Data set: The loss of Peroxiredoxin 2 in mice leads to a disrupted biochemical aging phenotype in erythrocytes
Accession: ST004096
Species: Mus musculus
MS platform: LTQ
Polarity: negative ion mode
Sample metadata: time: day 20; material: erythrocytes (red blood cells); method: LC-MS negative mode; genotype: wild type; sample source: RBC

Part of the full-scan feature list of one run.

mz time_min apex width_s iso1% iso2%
360.0 0.94 2.4e3 2 - -
301.0 0.94 1.7e3 5 - -
263.9 0.94 4.8e3 2 - -
194.1 0.94 1.5e3 3 - -
300.3 0.94 1.5e3 4 - -
316.3 0.94 1.4e3 2 - -
224.1 0.95 4.5e3 2 - -
287.2 0.95 1.4e3 6 - -
263.0 0.96 2.2e3 2 - -
363.3 0.97 1.6e3 4 - -
333.5 0.97 1.4e3 5 - -
543.8 0.98 2.1e3 3 22 -
364.1 0.99 2.3e3 8 - -
487.0 0.99 1.8e3 3 33 -
299.2 1.00 1.7e3 6 - -
128.2 1.00 3.2e3 8 - -
282.4 1.00 1.6e3 9 - -
344.4 1.01 1.5e3 8 - -
189.0 1.02 3.1e3 4 - -
320.4 1.02 2.4e3 4 - -
160.2 1.02 2.3e3 5 - -
156.2 1.03 2.7e3 8 - -
142.2 1.03 2.5e3 5 - -
204.1 1.03 1.5e3 4 - -
372.5 1.03 1.3e3 4 - -
200.2 1.03 3.1e3 4 - -
260.7 1.03 2.1e3 3 - -
350.7 1.03 1.6e3 4 - -
328.6 1.03 1.5e3 4 - -
244.5 1.04 4.3e3 2 - -
300.6 1.04 1.8e3 7 - -
224.1 1.05 3.4e3 3 - -
434.1 1.05 3.1e3 5 23 -
267.2 1.09 1.6e3 5 - -
120.2 1.09 4.3e3 34 - -
144.3 1.09 3.1e3 12 - -
662.9 1.09 1.7e3 3 - -
353.4 1.09 1.4e3 2 - -
302.9 1.11 1.4e4 4 18 -
167.1 1.11 6.7e3 4 - -
212.3 1.11 5.4e3 4 - -
631.1 1.11 2.2e3 2 - -
191.1 1.11 2.0e3 4 - -
337.1 1.11 1.4e3 3 - -
148.1 1.12 6.3e3 4 - -
325.1 1.12 3.6e3 3 - -
235.0 1.12 2.6e3 4 - -
341.1 1.12 1.9e3 4 - -
210.2 1.12 1.8e3 4 - -
422.9 1.12 1.7e3 2 41 -
327.2 1.12 1.5e3 4 - -
259.2 1.12 1.4e3 9 - -
196.2 1.12 3.3e3 4 - -
372.9 1.12 1.6e3 7 - -
249.1 1.12 1.4e3 5 - -
265.1 1.14 1.5e3 4 - -
250.3 1.14 1.3e3 5 - -
251.1 1.15 2.0e3 6 - -
330.7 1.15 1.8e3 4 31 -
160.2 1.15 1.6e3 5 - -
244.8 1.16 2.8e3 4 - -
381.1 1.16 1.3e3 2 41 -
217.0 1.18 2.5e3 15 - -
239.1 1.18 2.0e3 7 - -
309.1 1.21 1.9e3 2 - -
362.0 1.21 1.6e3 2 - -
271.2 1.21 2.9e3 2 - -
282.5 1.21 2.7e3 12 - -
259.1 1.21 1.7e3 2 - -
320.4 1.23 3.2e3 3 34 21
177.1 1.23 2.7e3 34 - -
254.5 1.24 6.3e3 42 - -
372.1 1.24 1.9e3 2 36 -
246.1 1.24 1.8e3 5 - -
293.1 1.25 2.9e3 2 - -
373.7 1.25 1.6e3 4 - -
566.2 1.26 3.3e3 2 24 -
351.5 1.26 1.5e3 4 - -
326.1 1.27 4.6e3 2 25 -
354.9 1.27 2.3e3 4 22 -
156.2 1.27 2.0e3 9 - -
359.2 1.27 2.1e3 2 - -
160.3 1.27 1.6e3 3 - -
373.4 1.27 1.5e3 4 - -
268.1 1.27 1.4e3 3 - -
181.1 1.28 3.7e3 3 - -
355.1 1.28 2.3e3 3 21 -
264.1 1.28 1.9e3 3 - -
748.2 1.28 1.7e3 4 - -
397.0 1.29 1.9e3 2 42 -
202.2 1.29 1.6e3 5 - -
329.4 1.30 1.5e3 8 - -
696.4 1.30 1.4e3 2 - -
156.4 1.31 2.7e3 4 - -
699.8 1.31 4.0e3 2 30 -
994.0 1.31 3.3e3 3 55 -
757.5 1.31 3.0e3 2 13 -
694.3 1.31 1.9e3 2 28 -
258.9 1.31 1.4e3 10 - -
346.6 1.31 1.3e3 3 - -
683.9 1.32 2.8e3 3 29 -
692.1 1.32 2.3e3 3 44 -
706.9 1.32 1.8e3 3 - -
679.9 1.32 1.8e3 3 - -
701.9 1.32 1.7e3 2 28 -
679.3 1.32 1.6e3 2 - -
682.0 1.32 1.4e3 2 61 -
350.2 1.33 1.9e3 2 - -
274.2 1.34 1.0e4 2 15 -
224.1 1.34 6.3e3 2 - -
315.5 1.34 1.3e3 3 - -
328.3 1.35 3.5e3 4 - -
359.8 1.35 1.5e3 3 28 -
244.2 1.36 1.9e3 6 - -
466.1 1.37 3.9e3 2 24 18
375.1 1.37 1.6e3 2 - -
407.0 1.37 7.1e3 2 12 -
330.4 1.37 1.7e3 8 - -
223.0 1.38 5.2e3 2 - -
437.0 1.39 1.9e3 1 - -
670.1 1.39 1.6e3 2 - -
372.7 1.40 1.5e3 9 - -
363.2 1.40 1.5e3 7 - -
258.3 1.40 1.4e3 8 - -
194.2 1.40 6.3e3 2 - -
388.8 1.40 1.3e3 5 - -
178.4 1.41 6.9e3 2 - -
267.0 1.41 5.7e3 2 - -
217.0 1.41 3.0e3 4 - -
376.2 1.41 2.8e3 1 - -
160.3 1.41 2.5e3 8 - -
301.1 1.41 2.4e3 4 - -
402.4 1.41 2.3e3 3 - -
559.2 1.41 2.2e3 2 - -
316.4 1.41 2.0e3 17 - -
262.8 1.41 1.7e3 3 - -
220.2 1.41 1.7e3 4 - -
403.3 1.41 1.6e3 2 - -
130.1 1.42 6.1e3 3 - -
289.1 1.42 2.5e3 4 - -
203.0 1.42 2.2e3 5 - -
233.1 1.42 2.2e3 5 - -
425.0 1.42 1.8e3 2 - -
249.1 1.42 1.5e3 6 - -
459.2 1.42 1.4e3 2 - -
260.2 1.42 1.7e3 2 - -
216.3 1.42 1.7e3 4 - -
268.4 1.42 1.6e3 3 - -
285.9 1.43 2.3e3 2 - -
270.1 1.43 2.2e3 3 - -
261.1 1.43 1.9e3 7 - -
244.2 1.43 1.6e3 4 - -
377.0 1.44 1.0e4 2 - -
207.1 1.44 3.2e3 3 - -
285.3 1.44 2.2e3 3 - -
308.1 1.44 1.5e3 2 - -
329.0 1.44 1.3e3 7 - -
378.4 1.45 1.4e3 3 - -
246.1 1.46 1.5e3 6 - -
259.1 1.46 1.9e3 3 - -
286.4 1.47 1.4e3 9 - -
344.3 1.47 1.3e3 4 - -
272.2 1.49 1.4e3 5 - -
267.1 1.50 1.3e4 2 19 -
316.7 1.50 3.4e3 2 - -
350.7 1.50 2.0e3 4 22 -
244.4 1.50 1.6e3 2 - -
228.1 1.51 4.5e3 2 - -
120.3 1.51 4.1e3 16 - -
302.2 1.52 3.0e3 3 - -
301.0 1.52 2.3e3 6 - -
242.2 1.52 1.6e3 8 - -
303.2 1.52 1.3e3 4 - -
378.2 1.52 4.4e3 2 - -
372.7 1.52 1.6e3 8 - -
363.1 1.53 5.6e3 1 - -
243.2 1.53 4.3e3 21 - -
240.2 1.53 3.1e3 2 - -
355.1 1.53 2.3e3 4 - -
259.1 1.54 4.9e3 2 - -
237.1 1.54 3.3e3 2 - -
206.2 1.54 2.1e3 2 - -
330.5 1.54 2.0e3 8 - -
352.2 1.54 1.4e3 3 - -
320.6 1.55 1.7e3 8 - -
293.2 1.55 1.6e3 2 - -
295.2 1.55 1.4e3 11 - -
156.4 1.56 2.3e3 6 - -
353.2 1.56 1.6e3 2 - -
205.0 1.58 2.7e3 5 - -
312.5 1.58 1.6e3 4 - -
412.0 1.58 1.4e3 2 - -
247.0 1.58 1.3e3 19 - -
275.0 1.59 1.4e3 9 - -
236.1 1.60 5.1e3 2 - -
282.3 1.60 1.6e3 11 - -
258.1 1.60 1.6e3 3 - -
329.3 1.61 1.6e3 5 - -
420.2 1.62 2.4e3 4 42 -
266.4 1.65 1.9e3 14 - -
193.1 1.65 3.0e3 2 - -
329.8 1.65 1.3e3 5 - -
662.2 1.66 6.2e3 2 - -
398.2 1.67 3.5e3 2 23 -
244.8 1.68 4.0e3 7 - -
498.0 1.68 1.7e3 3 - -
251.1 1.69 2.6e3 2 - -
237.2 1.69 1.6e3 5 - -
443.1 1.70 3.6e3 2 20 17
372.7 1.70 1.8e3 9 - -
314.8 1.70 1.5e3 5 - -
662.1 1.71 4.1e3 2 34 -
316.5 1.71 2.1e3 9 - -
530.0 1.71 1.6e3 2 - -
420.8 1.73 1.4e3 3 - -
485.1 1.73 1.3e3 3 - -
228.5 1.74 3.7e3 5 - -
267.1 1.74 1.8e3 4 - -
250.5 1.74 1.6e3 16 - -
329.3 1.74 1.6e3 5 - -
530.1 1.74 1.5e3 1 45 -
238.1 1.77 1.3e3 3 - -
328.9 1.78 2.3e3 4 - -
244.2 1.78 1.6e3 5 - -
390.2 1.78 1.6e3 3 - -
457.1 1.79 2.1e3 3 47 -
518.8 1.79 1.8e3 2 37 -
254.5 1.81 9.0e3 42 - -
216.7 1.81 1.4e3 3 - -
340.1 1.81 1.3e3 4 - -
194.9 1.82 8.2e3 15 - -
316.8 1.82 2.0e3 2 - -
350.4 1.82 1.6e3 4 - -
341.2 1.83 2.3e3 3 - -
344.7 1.83 1.5e3 9 - -
193.1 1.84 1.3e4 2 - -
387.0 1.84 2.2e3 2 - -
192.2 1.84 2.1e3 3 - -
144.3 1.85 4.6e3 31 - -
261.0 1.85 1.8e3 8 - -
242.2 1.85 1.5e3 11 - -
206.2 1.85 1.5e3 3 - -
333.9 1.85 1.4e3 3 - -
302.6 1.86 1.6e3 3 - -
296.4 1.86 1.3e3 6 - -
300.9 1.87 2.2e3 7 - -
272.1 1.87 1.4e3 9 - -
570.3 1.87 1.6e3 3 - -
518.8 1.88 1.8e3 2 - -
328.9 1.88 1.6e3 5 - -
323.9 1.88 1.4e3 3 - -
301.8 1.88 1.3e3 2 - -
216.7 1.89 2.7e3 5 - -
480.7 1.89 2.3e3 4 31 -
607.5 1.89 1.8e3 2 - -
278.2 1.89 1.8e3 4 - -
250.2 1.89 1.7e3 6 - -
478.9 1.89 1.4e3 2 - -
188.1 1.90 3.5e3 7 - -
239.1 1.90 3.2e3 2 - -
275.9 1.90 2.2e3 3 - -
343.4 1.90 2.1e3 5 - -
383.3 1.90 2.0e3 2 - -
367.3 1.90 5.7e3 2 27 -
233.1 1.90 5.1e3 3 - -
217.2 1.90 5.1e3 4 - -
208.1 1.90 4.7e3 2 - -
170.2 1.90 4.2e3 5 - -
344.1 1.90 3.2e3 2 - -
268.1 1.90 2.8e3 4 - -
210.1 1.90 1.8e3 3 - -
120.3 1.91 4.5e3 10 - -
286.2 1.91 1.4e3 6 - -
377.1 1.92 2.9e3 3 21 -
359.1 1.92 1.6e3 3 - -
392.2 1.92 1.5e3 4 40 -
443.1 1.92 1.5e3 3 31 -
298.6 1.92 1.4e3 3 - -
242.3 1.93 1.4e3 5 - -
223.1 1.93 5.3e3 2 20 -
295.2 1.93 3.1e3 2 - -
328.3 1.93 2.0e3 5 - -
132.3 1.94 4.1e3 3 - -
245.0 1.94 2.8e3 5 - -
156.3 1.94 2.7e3 9 - -
345.3 1.94 2.2e3 3 36 -
228.4 1.95 3.6e3 2 - -
204.2 1.95 1.7e3 11 - -
259.1 1.95 1.5e3 5 - -
226.4 1.95 1.5e3 3 - -
221.1 1.96 3.4e3 2 - -
316.5 1.96 2.3e3 8 - -
178.2 1.96 9.5e3 2 - -
202.2 1.96 1.4e3 5 - -
300.8 1.97 1.5e3 6 - -
250.9 1.98 2.3e3 9 - -
366.6 1.98 1.4e3 6 35 -
244.8 1.99 3.0e3 10 26 -
363.0 1.99 1.8e3 9 - -
372.7 1.99 1.8e3 11 - -
170.2 1.99 3.8e3 10 - -
160.2 1.99 2.5e3 12 - -
373.7 2.00 1.5e3 3 - -
261.1 2.00 1.4e3 5 - -
328.7 2.03 2.6e3 7 - -
156.4 2.04 2.5e3 3 - -
264.1 2.04 1.5e3 7 - -
427.1 2.05 2.5e3 2 40 -
300.3 2.05 1.5e3 3 - -
443.0 2.05 5.3e3 4 22 16
120.2 2.06 2.6e3 2 - -
316.4 2.06 1.9e3 6 - -
471.1 2.06 1.3e3 4 - -
229.0 2.07 6.3e3 13 - -
246.1 2.08 1.8e3 7 - -
350.6 2.08 1.4e3 6 - -
222.1 2.10 3.4e3 3 - -
221.3 2.10 2.1e3 3 - -
140.1 2.10 1.7e3 3 - -
260.8 2.10 1.5e3 4 - -
334.5 2.10 1.3e3 4 - -
266.5 2.10 1.3e3 3 - -
301.1 2.11 1.9e3 2 - -
250.2 2.11 1.6e3 2 - -
156.3 2.12 1.7e3 6 - -
307.9 2.12 1.3e3 4 - -
311.3 2.13 2.1e3 3 - -
648.5 2.13 1.7e3 4 41 -
224.2 2.13 1.3e3 10 - -
291.9 2.14 5.2e3 3 - -
270.2 2.14 3.3e3 1 - -
267.9 2.14 2.6e3 3 - -
834.7 2.14 2.2e3 2 - -
859.3 2.14 1.9e3 3 19 -
439.2 2.15 9.9e3 4 39 5
244.2 2.15 3.2e3 3 - -
939.4 2.15 3.2e3 3 - -
835.4 2.15 2.7e3 3 - -
628.6 2.15 2.4e3 4 - -
446.2 2.15 2.2e3 4 - -
268.6 2.15 1.7e3 4 - -
220.3 2.15 1.5e3 2 - -
236.3 2.15 1.4e3 2 - -
462.3 2.15 1.3e3 2 - -
439.3 2.15 8.1e3 3 - -
415.3 2.15 6.7e3 2 - -
339.3 2.15 3.2e3 3 - -
330.4 2.15 2.3e3 4 - -
455.3 2.15 2.0e3 3 - -
206.3 2.16 6.2e3 3 - -
306.1 2.16 1.9e3 2 - -
438.3 2.17 2.7e3 2 - -
663.8 2.17 1.7e3 4 53 -
293.1 2.17 1.5e3 7 - -
670.3 2.17 1.5e3 2 52 -
328.8 2.19 2.2e3 3 - -
329.8 2.19 1.7e3 8 - -
267.2 2.20 1.8e3 6 - -
363.4 2.21 1.6e3 9 - -
192.2 2.22 3.8e3 3 - -
784.2 2.23 3.1e3 2 34 12
191.2 2.24 3.4e3 2 - -
314.6 2.26 1.5e3 9 - -
333.5 2.28 1.8e3 10 - -
330.7 2.28 1.5e3 6 - -
244.3 2.29 2.1e3 7 - -
356.7 2.29 1.4e3 9 - -
363.2 2.29 1.4e3 3 - -
327.1 2.30 1.3e3 11 - -
250.7 2.30 2.8e3 12 - -
391.0 2.30 1.5e3 5 - -
391.2 2.31 1.8e3 4 - -
258.4 2.32 1.4e3 6 - -
266.6 2.33 1.5e3 11 - -
314.2 2.33 1.4e3 10 - -
286.7 2.33 1.4e3 3 - -
224.1 2.35 1.4e3 4 - -
251.0 2.37 1.9e3 5 - -
259.0 2.37 1.4e3 7 - -
267.0 2.38 2.2e3 3 - -
329.4 2.38 1.6e3 9 - -
295.2 2.39 2.5e3 2 - -
446.5 2.39 1.4e3 4 - -
216.3 2.40 2.0e3 3 - -
312.4 2.40 2.3e3 7 - -
476.1 2.40 1.4e3 3 - -
312.9 2.41 1.6e3 3 - -
210.1 2.42 2.2e3 4 - -
315.2 2.42 1.6e3 11 - -
300.9 2.42 1.5e3 7 - -
311.3 2.42 1.4e3 6 - -
206.2 2.43 4.4e3 2 - -
238.2 2.43 3.3e3 2 - -
558.9 2.44 4.1e3 3 30 -
156.4 2.44 1.9e3 4 - -
560.9 2.44 1.6e3 4 - -
286.3 2.45 1.4e3 5 - -
250.3 2.46 2.5e3 5 - -
126.2 2.47 1.2e4 2 - -
120.3 2.47 4.6e3 11 - -
